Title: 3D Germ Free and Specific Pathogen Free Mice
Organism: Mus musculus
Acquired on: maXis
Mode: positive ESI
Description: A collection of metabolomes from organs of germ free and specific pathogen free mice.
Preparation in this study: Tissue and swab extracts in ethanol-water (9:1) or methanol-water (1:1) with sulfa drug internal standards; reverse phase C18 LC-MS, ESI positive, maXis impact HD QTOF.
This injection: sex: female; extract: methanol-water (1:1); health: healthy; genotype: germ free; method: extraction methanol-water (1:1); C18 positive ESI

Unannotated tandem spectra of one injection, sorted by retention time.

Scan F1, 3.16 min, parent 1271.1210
strong (>30%): 350.1149
medium (5-30%): 129.0536 160.0393 161.0449 174.0515 192.0428 193.0589 259.0872 351.1173 352.1150 352.1418 922.0299 927.2764 1027.1852

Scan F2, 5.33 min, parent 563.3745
strong (>30%): 563.3743
medium (5-30%): 137.0991 153.0953 201.0725 218.9167 219.0050 247.0145 252.8977 270.8513 296.9082 330.9395 400.9934 453.8684 455.0422

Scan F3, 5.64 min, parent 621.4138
strong (>30%): 621.4197
medium (5-30%): 245.1438 246.8305 298.1051 359.2536 407.3479 419.1757 451.7623 455.3226 464.1752 472.8709 533.2613 540.0120 574.1978

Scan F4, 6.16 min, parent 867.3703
strong (>30%): 453.1683 454.1687
medium (5-30%): 133.0699 289.7552 309.0698 323.8322 369.1655 425.1093 437.2007 455.1737 456.1748 665.1096 791.0727 845.7490

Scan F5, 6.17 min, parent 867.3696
strong (>30%): 453.1688 454.1692
medium (5-30%): 455.1662
weak (<5%): 133.0883 140.0686 249.1843 263.0373 325.1898 356.9773 454.0293 457.1606 500.9533 603.9482 664.0491

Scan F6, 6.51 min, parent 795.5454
strong (>30%): 652.5314 795.5443
medium (5-30%): 119.0504 129.0671 145.1031 159.1180 245.1531 341.3042 354.2687 438.2058 453.1914 563.0019 612.1592 651.5363

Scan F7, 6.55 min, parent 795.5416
strong (>30%): 651.5347 652.5390 795.5443
medium (5-30%): 107.0845 129.0715 133.1044 181.0436 421.2741 484.2769 497.2056 502.2893 503.1736 526.2927 617.9467

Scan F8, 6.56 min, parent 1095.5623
strong (>30%): 526.2896 568.3392 570.2545
medium (5-30%): 386.2731 481.2327 508.2733 522.2646 527.2898 528.2995 548.2804 568.2493 569.3554 570.3152 592.2548

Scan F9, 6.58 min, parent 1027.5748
strong (>30%): 502.2916 503.2905 526.2910 527.2946
medium (5-30%): 355.2914 361.2868 385.2725 484.2793 485.2918 508.2742 509.2917 524.2678 528.2988 970.1562

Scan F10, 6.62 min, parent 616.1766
strong (>30%): 557.1649 616.1758
medium (5-30%): 261.2286 286.9922 303.6701 316.1413 320.1336 335.1440 371.1545 556.1737 558.1681 573.8544 613.5071 614.1720

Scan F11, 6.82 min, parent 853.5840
strong (>30%): 853.5864
medium (5-30%): 104.1073 126.0853 178.0973 186.1284 459.2529 495.7390 518.3212 524.2692 542.7585 573.1304 643.5809 767.0050 816.0630

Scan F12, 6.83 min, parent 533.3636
strong (>30%): 533.3650
medium (5-30%): 140.0638 184.0716 208.0718 283.1541 332.0755 357.1496 364.1750 382.3546 392.3227 459.2459 462.3172 499.3078 513.3571

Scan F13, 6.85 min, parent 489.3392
strong (>30%): 489.3385
medium (5-30%): 278.9789 302.0096 371.1544 383.1553 383.9972 389.2268 407.1710 419.1061 419.1768 422.4538 424.1839 439.1797 443.1922

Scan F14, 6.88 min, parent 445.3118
strong (>30%): 445.3129
medium (5-30%): 46.0035 172.9554 184.0731 212.8679 233.0524 301.0499 310.0387 310.1087 314.9124 401.1605 403.2256 409.2473 435.2186

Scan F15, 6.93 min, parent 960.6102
strong (>30%): 339.2875 480.3055 522.3557 544.3255
medium (5-30%): 104.1063 308.3086 340.2935 462.2945 481.3098 482.3114 523.3541 524.2681 599.3018 661.1582

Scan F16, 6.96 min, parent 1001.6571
strong (>30%): 522.3546
medium (5-30%): 104.1108 104.1266 380.1738 523.3581 524.3471 544.3386
weak (<5%): 140.0593 184.0765 374.2476 523.7100 545.3403 795.0031 912.1318

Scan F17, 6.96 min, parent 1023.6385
strong (>30%): 544.3394
medium (5-30%): 104.1068 419.2567 516.9719 522.3537 523.3614 542.3237 543.0090 544.8588 545.3349 571.5852 669.9326 985.2413 1020.1115

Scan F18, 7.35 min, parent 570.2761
strong (>30%): 465.2350 483.2464
medium (5-30%): 88.0738 106.0463 123.0394 124.8697 124.9408 142.9466 184.0706 242.2826 326.7008 351.9739 466.2305 484.2534

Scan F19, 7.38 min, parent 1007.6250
strong (>30%): 482.3243 483.3226 526.2875
medium (5-30%): 188.2418 216.0762 341.3046 464.3127 465.3167 484.3244 504.3109 524.3655 525.4000 527.3157 879.3940

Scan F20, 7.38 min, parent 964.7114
strong (>30%): 482.3241
medium (5-30%): 175.1294 341.3020 342.3098 464.3143 480.2958 482.3850 483.3247 484.3287
weak (<5%): 117.0895 233.1680 349.3087 423.8404 464.2436

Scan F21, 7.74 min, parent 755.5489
strong (>30%): 184.0733
medium (5-30%): 124.9983 157.1239 185.0912 278.9288 296.9868 309.2305 341.2890 366.1353 376.8244 393.2972 455.1649 610.5167 634.3353

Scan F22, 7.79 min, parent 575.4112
strong (>30%): 575.4084
medium (5-30%): 134.0877 135.0008 164.0730 221.0513 229.9373 243.9064 246.0376 263.9828 270.2562 354.0801 521.2473 533.3526 542.7450

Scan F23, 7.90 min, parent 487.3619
strong (>30%): 487.3594
medium (5-30%): 120.1636 176.9852 214.2684 226.0267 293.0949 331.1823 402.1412 460.2436 467.2082 485.4242
weak (<5%): 249.1753 313.2712 419.1718

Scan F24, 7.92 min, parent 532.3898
strong (>30%): 80.9504 109.1018 117.0979 134.9988 175.0970 175.1310 234.1741 249.1535 270.7996 299.2563 418.9809 446.3037 530.1267 532.3854

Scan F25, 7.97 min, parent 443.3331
strong (>30%): 443.3342
medium (5-30%): 142.9486 152.9745 153.0434 185.0153 197.0784 203.1777 256.8292 272.9684 312.1946 313.1647 313.1999 340.2722 383.1751

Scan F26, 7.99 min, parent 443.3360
strong (>30%): 443.3326
medium (5-30%): 109.0995 125.0029 149.1295 187.1523 190.0625 230.9935 237.1836 268.2958 309.2727 311.1844 356.8985 421.2698
weak (<5%): 313.1476

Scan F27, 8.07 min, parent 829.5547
strong (>30%): 184.0728
medium (5-30%): 137.0992 146.9812 160.0949 185.0790 281.1880 340.1447 343.1834 449.9051 461.8141 537.4052 647.4960 686.4153 826.5520

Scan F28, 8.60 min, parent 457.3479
strong (>30%): 457.3463
medium (5-30%): 107.0907 213.0915 227.0229 237.1062 249.0434 250.0514 354.1626 357.8683 385.0066 443.6613 453.9153 455.3225 455.3649

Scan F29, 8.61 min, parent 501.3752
strong (>30%): 501.3735
medium (5-30%): 93.0734 117.0913 157.0734 258.1056 273.0708 294.0996 313.1725 367.2397 367.3121 370.8216 379.2870 491.2046 498.3766

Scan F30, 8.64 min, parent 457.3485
strong (>30%): 457.3516
medium (5-30%): 177.0170 180.0742 195.9392 212.8769 213.1235 220.1245 283.1449 287.0450 315.1457 323.0035 329.6971 372.3737 403.7892

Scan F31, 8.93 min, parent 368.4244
strong (>30%): 324.3251 368.4208
medium (5-30%): 81.0684 124.9941 183.1830 184.0751 265.0369 299.0668 302.9917 312.6908 324.2872 325.3351 349.3049 350.3236

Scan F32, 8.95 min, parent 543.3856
strong (>30%): 543.3864
medium (5-30%): 87.0433 119.0916 199.1325 205.2034 256.2697 284.2999 301.0640 303.3101 369.2615 373.1949 379.8951 393.0721 481.3637

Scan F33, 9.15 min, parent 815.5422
strong (>30%): 184.0724
medium (5-30%): 164.0090 229.1425 461.2549 651.5218 671.4912 672.4960 673.5157 674.5115 755.5012 771.4968 772.4871 813.6772 815.5373

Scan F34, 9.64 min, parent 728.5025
strong (>30%): 184.0729 685.4343 686.4379
medium (5-30%): 339.2863 363.2867 364.2589 687.4420 688.4380
weak (<5%): 117.0921 185.0764 313.2673 545.4482 586.5261 728.5107

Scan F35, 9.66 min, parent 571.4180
strong (>30%): 571.4165
medium (5-30%): 87.0434 95.0845 115.9670 133.0908 177.1969 203.1273 210.1162 284.3438 313.2695 315.3047 342.1276 551.4825 568.2927

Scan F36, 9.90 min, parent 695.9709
strong (>30%): 87.0430 200.1183 229.1468 607.4005 663.4543
medium (5-30%): 53.9205 145.1127 186.1207 203.1312 261.1701 261.2159 311.2722 345.2191 551.3206

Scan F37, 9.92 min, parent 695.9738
strong (>30%): 87.0443 175.1284 184.0842 203.1298 229.1567 258.1668 261.1752 287.1872 311.2527 319.2110 475.2915
medium (5-30%): 200.1196 233.1721 592.3785

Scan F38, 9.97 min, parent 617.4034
strong (>30%): 615.5749
medium (5-30%): 171.1342 177.1304 186.1312 215.1594 250.8060 253.1379 447.3829 513.3351 540.5010 615.3519 615.4447 615.6702 617.3995

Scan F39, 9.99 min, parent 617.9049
strong (>30%): 157.1182 166.1291 177.1146 615.5780 617.9001
medium (5-30%): 111.1144 139.9911 206.1412 244.2170 274.2051 311.3106 416.8628 487.3262 573.3606

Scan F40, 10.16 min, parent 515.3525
strong (>30%): 513.4130
medium (5-30%): 97.0639 107.0886 166.9988 253.0364 256.2628 257.2566 258.2747 320.8097 327.0024 331.1493 381.8062 512.5024 515.3469

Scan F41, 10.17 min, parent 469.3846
strong (>30%): 469.3851
medium (5-30%): 105.0740 172.9854 278.1924 300.1572 359.7201 391.2883 394.0417 426.3235 433.3915 454.2282 467.2202 467.5247 467.8091

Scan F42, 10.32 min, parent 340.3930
strong (>30%): 340.3926
medium (5-30%): 93.0713 98.0986 108.9852 111.0807 126.0740 149.1316 258.1242 295.1942 296.2949

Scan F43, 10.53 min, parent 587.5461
strong (>30%): 587.5433
medium (5-30%): 359.1564 504.3927 563.5990 583.8867
weak (<5%): 185.0800 360.1080 375.4242 381.1733 427.2917 479.4929 498.2550 517.4135 585.5450

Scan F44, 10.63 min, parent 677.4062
strong (>30%): 677.4076
medium (5-30%): 81.0290 200.1182 280.2554 343.2274 345.7215 390.2552 419.0697 505.3233 517.3790 585.5228 675.4492 675.4867 675.5431

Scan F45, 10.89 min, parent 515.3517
strong (>30%): 515.3529
medium (5-30%): 166.0981 226.8906 283.2632 301.8088 411.2882 426.8076 455.4148 461.2237 467.8172 472.3253 512.5198 513.3362 513.4518

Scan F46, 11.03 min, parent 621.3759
strong (>30%): 313.1827 553.3936 619.3679
medium (5-30%): 123.0109 149.0714 223.0096 291.2325 314.1832 475.2823 553.8427 554.3865 573.3582 619.4279 621.3683

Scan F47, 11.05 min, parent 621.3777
strong (>30%): 553.3872 619.3648
medium (5-30%): 87.0918 156.9991 205.0502 264.2679 267.1160 273.1109 278.1934 313.1830 554.3932 619.4156 619.4577 621.3718

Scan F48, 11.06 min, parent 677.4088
strong (>30%): 677.4097
medium (5-30%): 87.0435 236.1038 313.1727 314.1837 400.7719 406.9237 467.8065 524.0393 553.3942 639.4648 658.3674 675.4399 675.5353

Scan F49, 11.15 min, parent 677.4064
strong (>30%): 677.4086
medium (5-30%): 97.0619 122.9798 131.0392 157.0833 216.9360 279.2246 313.2884 367.2700 534.3355 551.3182 615.0197 631.4103 675.4315

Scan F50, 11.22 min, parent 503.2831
strong (>30%): 503.2833
medium (5-30%): 91.0556 136.0749 171.0982 186.9054 193.0866 266.9793 333.0918 415.2256 457.1914 457.2858 461.9984 496.3868 501.3952

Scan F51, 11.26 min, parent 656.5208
strong (>30%): 588.5307
medium (5-30%): 82.9496 158.9676 235.9785 241.2198 242.2882 244.9637 307.3120 330.9440 528.9285 533.3494 589.5352 631.9214 653.5449

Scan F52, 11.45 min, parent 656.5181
strong (>30%): 588.5299 589.5341
medium (5-30%): 107.9645 147.0994 218.9164 256.9375 266.0956 304.9109 373.2248 384.1953 470.9999 574.9825 595.9526 612.4479

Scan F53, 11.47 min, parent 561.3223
strong (>30%): 559.3759 559.5139 561.3235
medium (5-30%): 123.0389 164.9291 187.7914 264.2648 327.2135 357.1490 496.7473 515.3163 515.3805 559.5702 559.6370

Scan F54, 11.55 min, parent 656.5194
strong (>30%): 588.5319 589.5391
medium (5-30%): 90.9758 119.0882 184.8940 216.9212 281.2413 283.2651 350.2046 352.7950 367.7046 433.0031 472.5596 590.5651

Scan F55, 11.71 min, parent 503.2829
strong (>30%): 503.2848
medium (5-30%): 274.9278 286.8912 296.9817 302.8200 357.1858 374.2264 382.2405 399.2277 401.3220 431.3480 457.2875 458.2815 478.3231

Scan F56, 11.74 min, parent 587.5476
strong (>30%): 587.5471
medium (5-30%): 90.9779 183.9037 189.1378 197.0736 227.1251 227.9587 382.1929 391.1558 473.1570 575.0469 584.3798 585.3509 585.4808

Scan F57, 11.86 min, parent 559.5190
strong (>30%): 559.5207
medium (5-30%): 187.9945 216.9131 269.9308 278.2602 321.2351 330.8543 348.0073 489.0942 511.2547 515.0643 536.3342 537.6101 550.3551

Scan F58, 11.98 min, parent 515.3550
strong (>30%): 515.3548
medium (5-30%): 109.1059 239.2323 295.1575 318.7981 338.8008 371.1971 411.2612 449.1973 469.3049 470.3328 471.7954 512.7057 513.4442

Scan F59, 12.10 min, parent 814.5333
strong (>30%): 164.0068 673.5091 814.5425
medium (5-30%): 120.9710 146.0095 187.1524 203.1298 207.9948 230.8757 267.2614 379.2325 674.5321 676.5397 772.4984

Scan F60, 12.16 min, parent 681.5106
strong (>30%): 678.4190 681.5054
medium (5-30%): 147.0617 221.8361 229.1431 341.2119 359.2170 495.2679 581.3525 633.4324 663.4579 678.3015 678.5086 679.4211
